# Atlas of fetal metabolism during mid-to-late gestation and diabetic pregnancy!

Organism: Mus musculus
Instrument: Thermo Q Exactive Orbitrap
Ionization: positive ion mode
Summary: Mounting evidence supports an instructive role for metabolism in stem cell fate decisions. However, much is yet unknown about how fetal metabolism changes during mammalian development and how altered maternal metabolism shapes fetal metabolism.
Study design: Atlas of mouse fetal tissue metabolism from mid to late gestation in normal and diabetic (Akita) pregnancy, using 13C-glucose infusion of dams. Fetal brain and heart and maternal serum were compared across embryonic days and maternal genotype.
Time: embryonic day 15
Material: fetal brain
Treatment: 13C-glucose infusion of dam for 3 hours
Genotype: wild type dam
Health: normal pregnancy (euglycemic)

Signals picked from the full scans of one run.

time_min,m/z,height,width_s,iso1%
6.95,233.1123,5.8e4,22,-
6.95,309.1280,4.0e4,13,-
7.01,247.1392,2.3e5,19,26
7.01,280.0908,1.4e5,19,-
7.01,174.0868,1.2e5,19,-
7.01,250.1493,9.6e4,16,-
7.01,385.1525,8.2e4,15,-
7.01,370.0932,5.6e4,15,-
7.01,328.1129,5.0e4,13,-
7.01,163.1323,3.5e4,38,-
7.01,188.1751,3.0e4,32,-
7.06,144.9817,8.9e4,22,-
7.06,469.1963,7.7e4,9,-
7.06,86.0957,7.5e4,12,-
7.06,114.0549,6.5e4,15,-
7.06,163.9773,5.5e4,12,-
7.06,157.0797,5.5e4,12,-
7.06,337.1087,5.4e4,15,-
7.06,71.0720,5.3e4,12,-
7.06,230.0431,4.1e4,12,-
7.11,283.1090,2.1e5,15,-
7.11,104.1072,2.0e5,15,-
7.11,261.6040,1.3e5,12,-
7.11,876.1048,1.1e5,15,-
7.11,515.2110,8.0e4,12,-
7.11,98.9834,7.4e4,12,-
7.16,72.0550,1.6e5,30,-
7.16,398.0318,1.5e5,21,-
7.16,643.1040,1.4e5,12,-
7.16,258.0545,1.3e5,18,-
7.16,110.0072,1.3e5,18,-
7.16,520.0856,1.1e5,15,-
7.21,258.0031,2.3e5,24,-
7.21,715.1238,1.9e5,15,-
7.21,508.1374,1.1e5,15,-
7.21,251.1397,9.8e4,12,-
7.25,340.0829,1.2e5,15,-
7.30,507.1189,1.7e5,12,-
7.30,257.0903,1.5e5,18,-
7.30,508.1028,8.7e4,15,-
7.35,249.1549,1.8e5,24,-
7.35,90.0324,1.3e5,33,-
7.35,272.0898,1.3e5,21,-
7.40,789.1263,2.3e5,24,-
7.40,123.0553,2.3e5,30,-
7.40,79.0216,1.6e5,648,-
7.40,115.0499,1.4e5,27,-
7.40,263.2578,1.3e5,12,-
7.40,325.1527,1.3e5,24,-
7.40,90.0459,1.1e5,27,-
7.40,485.0688,8.6e4,15,-
7.45,91.2858,2.2e5,19,-
7.45,344.1662,1.5e5,27,-
7.45,129.0656,1.5e5,19,-
7.45,112.0227,1.0e5,22,-
7.56,101.0711,1.5e5,25,-
7.56,323.1437,8.5e4,12,-
7.56,87.0554,6.6e4,28,-
7.56,367.1481,6.4e4,13,-
7.61,358.1626,2.2e5,15,-
7.61,169.0576,1.6e5,12,-
7.61,152.0926,1.3e5,12,-
7.66,330.0716,1.8e5,15,-
7.66,146.0919,1.7e5,18,-
7.66,147.0806,1.4e5,21,-
7.66,104.0568,1.1e5,24,-
7.66,157.0733,7.5e4,12,-
7.71,330.1412,1.1e5,12,-
7.71,309.1280,1.0e5,12,-
7.76,148.1067,1.9e5,27,-
7.76,148.1238,1.9e5,27,-
7.76,361.1813,1.5e5,15,-
7.76,288.0736,1.5e5,21,-
7.76,190.1070,1.2e5,18,-
7.76,212.1270,7.4e4,12,-
7.76,172.1326,5.6e4,12,-
7.76,86.0952,5.3e4,12,-
7.76,86.0514,5.0e4,30,-
7.81,150.0479,7.3e4,21,-
7.81,85.0480,6.1e4,18,-
7.86,88.0670,2.2e5,21,-
7.86,104.0743,1.9e5,24,-
7.86,367.2183,1.9e5,18,-
7.86,148.0418,1.7e5,21,-
7.86,86.0960,1.4e5,27,-
7.86,150.0177,1.4e5,21,-
7.86,367.0572,1.4e5,27,-
7.86,149.0150,1.1e5,24,-
7.86,71.0725,9.3e4,24,-
7.86,214.0985,9.0e4,18,-
7.86,149.1111,7.2e4,27,-
7.86,360.1487,6.7e4,15,-
7.86,151.0636,6.6e4,24,-
7.86,135.0662,4.4e4,36,-
7.91,339.1066,1.8e5,21,-
7.91,104.0996,1.8e5,27,-
7.91,287.1354,1.5e5,24,-
7.91,104.0622,1.3e5,21,-
7.91,353.1070,1.3e5,27,-
7.91,91.7836,1.1e5,21,-
7.91,156.0413,1.1e5,21,-
7.91,109.0600,1.0e5,21,-
7.91,104.0779,7.0e4,24,-
7.91,355.1135,6.9e4,24,-
7.91,105.0623,5.1e4,27,-
7.96,148.0661,2.3e5,30,-
7.96,148.0542,1.9e5,18,-
7.96,148.0551,1.7e5,12,-
7.96,148.0649,1.4e5,21,-
7.96,578.2247,1.3e5,18,-
7.96,149.0431,1.1e5,27,-
7.96,148.0353,8.3e4,24,-
7.96,103.0584,8.1e4,21,-
7.96,469.6601,7.0e4,18,-
7.96,367.0413,6.4e4,15,-
7.96,98.9816,6.2e4,30,-
8.01,203.1136,2.2e5,15,-
8.01,184.1127,2.0e5,27,-
8.01,185.1052,1.8e5,12,-
8.01,378.1221,1.3e5,15,-
8.01,80.9732,1.2e5,24,-
8.01,421.1094,9.1e4,18,-
8.01,104.1061,7.0e4,9,-
8.01,71.0726,6.8e4,12,-
8.01,162.0534,5.2e4,18,-
8.06,582.2090,1.9e5,16,-
8.06,297.5872,1.6e5,18,-
8.06,263.0535,1.3e5,49,-
8.06,175.1077,1.1e5,16,-
8.06,164.0911,7.8e4,25,-
8.06,359.1200,5.3e4,15,-
8.12,222.0283,2.1e5,30,-
8.12,428.1773,1.8e5,15,31
8.12,301.1260,1.7e5,12,-
8.12,168.0433,1.5e5,18,-
8.12,88.0396,1.2e5,31,-
8.12,336.1389,1.1e5,18,-
8.12,134.0036,5.0e4,12,-
8.12,351.1085,4.3e4,12,-
8.12,134.0275,4.0e4,12,-
8.17,137.0545,2.3e5,21,-
8.17,246.0785,2.0e5,25,-
8.17,116.0342,9.2e4,21,-
8.17,264.0467,9.2e4,55,-
8.17,102.1279,7.9e4,18,-
8.17,404.1598,7.3e4,12,-
8.17,298.0957,6.8e4,19,-
8.17,198.0841,6.7e4,12,-
8.17,249.0531,5.1e4,18,-
8.22,198.0364,1.7e5,18,-
8.22,378.0682,1.5e5,15,-
8.22,511.0943,1.3e5,15,-
8.22,402.1531,9.6e4,15,-
8.22,302.0625,9.2e4,19,-
8.22,329.1479,8.4e4,15,-
8.22,373.1624,7.8e4,18,-
8.22,119.0895,6.1e4,693,-
8.22,279.1177,5.8e4,19,-
8.22,330.0718,5.6e4,12,-
8.22,184.1177,4.9e4,12,-
8.22,271.1030,4.6e4,15,-
8.22,166.1069,3.0e4,50,-
8.22,161.0914,3.0e4,25,-
8.27,190.0468,1.9e5,16,-
8.27,195.0026,1.3e5,16,-
8.27,156.1277,7.9e4,44,-
8.27,112.0506,7.4e4,16,-
8.27,245.5621,6.1e4,16,-
8.27,275.0517,5.3e4,19,-
8.27,560.0769,4.7e4,16,-
8.27,187.0183,4.5e4,22,-
8.27,248.0523,3.8e4,12,-
8.27,193.0573,3.7e4,16,-
8.27,279.1277,3.4e4,16,-
8.27,237.1953,3.0e4,564,-
8.27,284.0517,2.5e4,16,-
8.32,431.0711,1.9e5,19,-
8.32,356.0857,1.5e5,22,-
8.32,282.1174,1.3e5,19,-
8.32,149.0828,9.6e4,53,-
8.32,164.0550,7.8e4,19,-
8.32,360.1488,7.7e4,28,-
8.32,264.0538,4.9e4,28,-
8.32,306.0918,4.9e4,31,-
8.32,156.0970,4.6e4,28,-
8.32,106.0863,3.4e4,153,-
8.32,310.1120,3.4e4,16,-
8.32,111.0553,3.0e4,53,-
8.32,93.0653,2.8e4,72,-
8.32,365.1044,2.7e4,19,-
8.32,147.0728,2.0e4,28,-
8.37,205.0813,1.9e5,22,-
8.37,322.0361,9.6e4,25,-
8.37,340.0266,8.0e4,25,-
8.37,159.1122,7.4e4,53,-
8.37,212.0744,6.7e4,22,-
8.37,384.0551,6.0e4,13,-
8.37,172.0715,6.0e4,22,-
8.37,359.0954,4.7e4,16,-
8.37,406.0372,3.5e4,13,-
8.37,508.1073,3.5e4,19,-
8.37,101.0712,2.3e4,175,-
8.37,280.1019,1.9e4,19,-
8.43,234.0242,1.7e5,19,-
8.43,342.0684,1.4e5,16,-
8.43,819.1219,1.3e5,16,-
8.43,260.0522,1.0e5,19,-
8.43,630.0695,7.8e4,19,21
8.43,216.0136,4.8e4,16,-
8.43,445.0592,4.7e4,13,-
8.43,536.0771,4.3e4,13,-
8.43,442.1837,3.3e4,19,-
8.43,300.0373,2.7e4,22,-
8.43,133.0736,2.4e4,19,-
8.43,207.0967,2.2e4,16,-
8.43,616.1135,2.0e4,13,-
8.43,519.1247,1.8e4,13,-
8.48,639.0704,1.6e5,13,-
8.48,248.0755,1.5e5,19,-
8.48,611.0972,1.3e5,19,62
8.48,184.1423,1.3e5,13,-
8.48,184.0929,1.0e5,13,-
8.48,615.1520,9.8e4,19,26
8.48,152.0469,9.7e4,888,-
8.48,400.2427,9.2e4,235,26
8.48,290.0192,8.5e4,16,-
8.48,213.0395,8.4e4,19,-
8.48,614.1070,7.5e4,22,-
8.48,250.0824,6.6e4,16,-
8.48,249.0788,5.8e4,16,-
8.48,422.0345,4.7e4,16,-
8.48,138.0546,4.5e4,22,-
8.48,255.0636,3.8e4,19,-
8.48,631.1331,3.6e4,13,-
8.48,347.1658,3.5e4,19,-
8.48,630.1296,3.4e4,16,-
8.48,202.0702,2.2e4,13,-
8.53,212.0136,1.2e5,58,-
8.53,491.0310,9.5e4,19,27
8.53,450.0171,9.2e4,16,-
8.53,431.0454,8.2e4,19,-
8.53,348.0689,7.7e4,32,-
8.53,639.1222,5.3e4,19,-
8.53,433.0517,5.2e4,19,-
8.53,180.0862,5.2e4,19,-
8.53,375.0426,4.4e4,9,-
8.53,432.0485,4.1e4,19,-
8.53,168.0285,4.1e4,19,-
8.53,855.0630,3.6e4,13,-
8.53,519.1770,2.8e4,41,-
8.53,506.0123,2.5e4,22,-
8.53,168.0650,2.5e4,34,-
8.53,423.1814,2.4e4,44,-
8.53,192.0034,2.4e4,28,-
8.53,317.0636,2.2e4,28,-
8.53,196.0347,2.1e4,13,-
8.53,468.0146,2.0e4,13,-
8.53,279.1005,1.4e4,66,-
8.58,146.0266,2.1e5,25,17
8.58,749.1053,1.3e5,16,29
8.58,494.0796,1.1e5,13,-
8.58,148.0333,7.7e4,25,-
8.58,142.0189,5.5e4,9,-
8.58,214.0137,4.3e4,31,-
8.58,262.0679,2.9e4,22,-
8.58,157.0967,2.7e4,127,-
8.58,380.1900,2.5e4,572,-
8.58,193.0318,2.2e4,19,-
8.58,466.0605,2.2e4,13,-
8.58,450.0036,1.9e4,13,-
8.58,174.1123,1.8e4,16,-
8.58,189.1129,1.8e4,117,-
8.58,143.0392,1.7e4,35,-
8.58,169.1219,1.6e4,117,-
8.58,185.9897,1.6e4,22,-
8.63,241.0480,2.1e5,19,-
8.63,710.0723,1.4e5,19,21
8.63,235.0917,1.4e5,25,16
8.63,142.0456,1.4e5,22,-
8.63,262.1024,1.2e5,31,22
8.63,851.0908,7.7e4,16,-
8.63,890.1237,5.7e4,16,-
8.63,635.0980,5.6e4,9,-
8.63,245.0414,3.8e4,19,-
8.63,382.1330,3.4e4,22,-
8.63,179.9817,3.4e4,35,-
8.63,385.0575,2.8e4,25,-
8.63,422.2228,2.5e4,22,-
8.63,192.0619,2.4e4,22,-
8.63,732.0492,1.9e4,16,-
8.63,175.0820,1.7e4,16,-
8.63,559.1559,1.5e4,22,-
8.69,142.0319,1.3e5,25,18
8.69,142.0306,1.0e5,22,-
8.69,142.0726,9.6e4,16,-
8.69,157.0736,7.8e4,47,-
8.69,143.0232,7.6e4,19,-
8.69,156.0830,5.4e4,25,-
8.69,142.0486,4.9e4,19,-
8.69,469.1044,4.1e4,19,-
8.69,156.1297,3.7e4,22,-
8.69,142.0368,3.4e4,25,-
8.69,205.0218,2.9e4,16,-
8.69,382.0664,2.8e4,12,-
8.69,156.1018,2.4e4,38,-
8.69,282.9942,2.2e4,12,-
8.69,992.1082,2.1e4,12,-
8.69,220.9989,1.7e4,12,-
8.69,278.0976,1.6e4,12,-
8.74,706.1005,2.2e5,12,-
8.74,305.0262,2.0e5,25,-
8.74,212.1265,1.7e5,37,-
8.74,220.0030,1.4e5,25,-
8.74,446.0450,1.3e5,19,-
8.74,343.0109,8.8e4,19,-
8.74,319.1600,8.6e4,16,-
8.74,466.0193,7.7e4,16,-
8.74,847.1188,7.4e4,12,-
8.74,587.0655,6.4e4,16,-
8.74,494.1315,5.7e4,19,-
8.74,250.0501,5.2e4,41,-
8.74,607.0380,4.5e4,12,-
8.74,728.0819,4.4e4,12,-
8.74,146.1646,3.0e4,12,-
8.74,261.1195,2.7e4,53,-
8.74,217.0812,2.6e4,28,-
8.74,431.0898,2.2e4,16,-
8.74,204.1338,2.1e4,12,-
8.74,235.0796,1.5e4,25,-
8.79,276.1544,1.6e5,16,-
8.79,223.0740,1.4e5,22,-
8.79,142.0201,1.2e5,19,-
8.79,221.0762,7.0e4,25,-
8.79,349.0531,5.8e4,22,-
8.79,188.1753,5.6e4,136,-
8.79,142.0143,5.0e4,16,-
8.79,156.0707,4.1e4,25,-
8.79,232.1397,3.5e4,13,-
8.79,304.1602,3.5e4,19,-
8.79,327.0072,3.4e4,51,-
8.79,305.1080,2.7e4,22,-
8.79,246.0482,2.1e4,19,-
8.79,171.0875,1.9e4,53,-
8.79,245.0889,1.9e4,22,-
8.79,262.0256,1.9e4,19,-
8.79,409.1200,1.8e4,12,-
8.79,209.0587,1.8e4,16,-
8.79,312.1306,1.7e4,19,-
8.79,380.1567,1.6e4,22,-
8.79,263.1228,1.6e4,16,-
8.79,116.1070,1.5e4,41,-
8.84,212.0572,9.2e4,25,-
8.84,184.0488,6.6e4,28,-
8.84,205.0343,5.2e4,38,-
8.84,545.9850,3.9e4,13,-
8.84,228.0608,2.8e4,19,-
8.84,136.0965,1.9e4,25,-
8.84,325.1423,1.3e4,22,-
8.84,115.0696,1.2e4,25,-
8.90,335.0724,1.3e5,22,-
8.90,422.9771,4.9e4,16,-
8.90,248.0865,4.3e4,25,-
8.90,522.0398,3.3e4,13,-
8.90,476.0913,2.9e4,13,-
8.90,465.0765,2.9e4,16,-
8.95,212.1757,1.9e5,85,6
8.95,248.0756,1.1e5,19,-
8.95,141.9827,6.2e4,28,-
8.95,502.9424,5.3e4,13,-
8.95,250.0824,4.3e4,16,-
8.95,492.0065,2.1e4,19,-
8.95,218.9836,2.0e4,89,-
8.95,401.9167,2.0e4,22,-
8.95,499.8931,1.6e4,25,-
8.95,522.2002,1.2e4,19,-
8.95,452.3198,1.0e4,22,-
9.00,324.0579,2.3e5,25,11
9.00,459.9006,6.8e4,19,-
9.00,233.1124,6.3e4,19,-
9.00,88.1124,5.9e4,22,-
9.00,299.9689,5.3e4,22,-
9.00,379.9349,4.8e4,19,-
9.00,261.9843,3.9e4,19,-
9.00,294.0808,3.4e4,19,-
9.00,212.0318,2.5e4,19,-
9.00,337.1143,2.1e4,19,-
9.00,219.0605,2.0e4,16,-
9.00,329.1556,1.4e4,22,-
9.00,226.1068,1.3e4,53,-
9.05,212.0609,1.9e5,60,8
9.05,212.0149,1.5e5,25,-
9.05,205.0813,8.3e4,16,-
9.05,588.0845,7.9e4,16,-
9.05,618.0718,5.8e4,47,-
9.05,617.9467,5.8e4,44,45
9.05,389.1302,5.7e4,25,-
9.05,228.1224,5.0e4,89,-
9.05,186.1596,2.9e4,28,-
9.05,433.8852,2.8e4,16,-
9.05,266.0860,2.6e4,19,-
